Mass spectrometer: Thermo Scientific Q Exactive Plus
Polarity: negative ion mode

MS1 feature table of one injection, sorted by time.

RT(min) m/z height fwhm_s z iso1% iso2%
13.61 435.1517 1.7e5 3 1 28 -
13.61 715.1297 9.7e4 3 - - -
13.61 955.2526 9.4e4 3 - - -
13.61 972.2431 8.5e4 3 - - -
13.61 994.2648 8.5e4 3 - - -
13.61 1045.2611 8.1e4 4 - - -
13.61 834.5680 7.4e4 5 1 38 -
13.63 421.2188 2.4e5 3 1 21 -
13.63 392.2423 1.6e5 2 - - -
13.63 331.2494 1.6e5 2 - - -
13.63 321.2203 1.3e5 2 - - -
13.63 460.2297 1.2e5 3 - - -
13.63 370.2601 1.1e5 2 - - -
13.63 593.4769 1.0e5 2 - - -
13.63 385.1687 9.3e4 2 - - -
13.64 828.2058 4.9e5 4 1 30 -
13.64 806.1844 2.7e5 2 1 24 -
13.64 234.1503 2.0e5 3 - - -
13.64 475.3067 1.4e5 3 1 35 -
13.64 446.2915 1.2e5 2 - - -
13.64 485.3027 1.1e5 2 - - -
13.64 466.2940 9.6e4 3 1 24 -
13.64 429.3012 9.2e4 3 - - -
13.65 477.2684 8.9e4 5 1 29 -
13.65 779.1647 8.0e4 2 - - -
13.66 419.2807 9.2e4 3 1 28 -
13.67 853.2328 6.0e5 3 1 29 5
13.67 892.2461 3.3e5 2 1 34 -
13.67 870.2240 2.0e5 3 1 25 -
13.69 347.2595 1.8e5 5 1 25 -
13.69 271.2283 1.5e5 2 1 19 -
13.69 469.2270 1.2e5 4 1 24 -
13.69 917.2490 3.5e5 4 1 33 7
13.69 956.2440 1.8e5 4 1 39 -
13.69 934.2402 1.4e5 4 1 30 -
13.70 180.9734 2.1e5 45 - - -
13.71 495.2804 8.8e4 8 - - -
13.72 645.3259 2.2e5 6 1 34 6
13.72 375.2544 1.5e5 3 1 22 -
13.72 475.3431 1.3e5 3 1 33 -
13.72 1020.2589 1.1e5 4 1 36 -
13.72 998.2375 8.5e4 4 1 39 -
13.72 982.2497 7.3e4 5 - - -
13.73 248.9607 2.3e5 18 - - -
13.74 399.2542 6.2e5 4 1 29 4
13.74 1084.2530 7.2e4 3 1 31 -
13.75 165.0409 2.2e5 3 - - -
13.75 981.2462 2.1e5 5 - - -
13.75 269.2125 1.4e5 3 1 16 -
13.75 398.3276 7.3e4 2 - - -
13.76 84.9908 7.0e5 42 - - -
13.76 151.9966 2.8e5 42 - - -
13.76 287.9716 2.0e5 18 1 9 -
13.76 152.9783 2.0e5 44 - - -
13.76 1045.2610 1.8e5 4 1 43 7
13.76 212.9374 1.6e5 13 - - -
13.76 219.9842 1.6e5 44 - - -
13.76 891.2536 1.2e5 2 - - -
13.76 258.9951 1.1e5 28 - - -
13.76 355.9588 1.1e5 16 - - -
13.76 316.9478 1.1e5 17 - - -
13.76 220.9658 7.3e4 17 - - -
13.77 283.2280 4.9e5 2 1 17 -
13.77 173.9786 1.6e5 36 - - -
13.77 326.9825 1.3e5 18 1 13 -
13.77 1109.2549 1.1e5 3 1 38 -
13.77 538.1787 9.6e4 3 1 35 -
13.77 365.9934 7.9e4 18 - - -
13.78 955.2519 9.3e4 2 - - -
13.81 323.2593 8.5e4 3 1 18 -
13.83 317.2336 2.5e5 3 - - -
13.83 541.3207 1.2e5 14 1 32 -
13.83 537.3285 3.2e5 4 1 27 -
13.83 295.2280 2.2e5 7 1 21 -
13.83 298.0060 1.4e5 28 - - -
13.83 576.3395 1.3e5 4 1 28 -
13.85 361.2599 4.3e5 4 1 20 -
13.85 493.3379 1.6e5 4 1 23 -
13.85 537.3630 9.7e4 3 - - -
13.86 301.1663 7.2e5 4 - - -
13.86 405.2860 3.3e5 4 - - -
13.86 337.1432 3.3e5 4 1 16 -
13.86 449.3124 1.9e5 4 - - -
13.86 789.1937 1.0e5 5 1 22 -
13.86 401.0913 9.6e4 3 - - -
13.88 249.1499 1.4e5 3 - - -
13.88 917.2490 1.3e5 5 1 27 -
13.88 853.2326 9.8e4 5 1 34 -
13.89 560.3595 3.5e5 3 1 36 -
13.89 543.3309 2.9e5 3 - - -
13.89 582.3417 1.6e5 3 - - -
13.89 981.2458 1.0e5 4 1 34 -
13.90 462.1808 2.6e5 4 1 31 -
13.90 446.3277 1.3e5 3 - - -
13.90 423.1700 1.0e5 3 1 22 -
13.90 377.1643 8.7e4 3 - - -
13.90 1045.2610 8.2e4 3 - - -
13.90 598.1454 7.5e4 8 1 39 -
13.92 353.2124 6.8e5 3 - - -
13.92 1109.2548 7.9e4 5 - - -
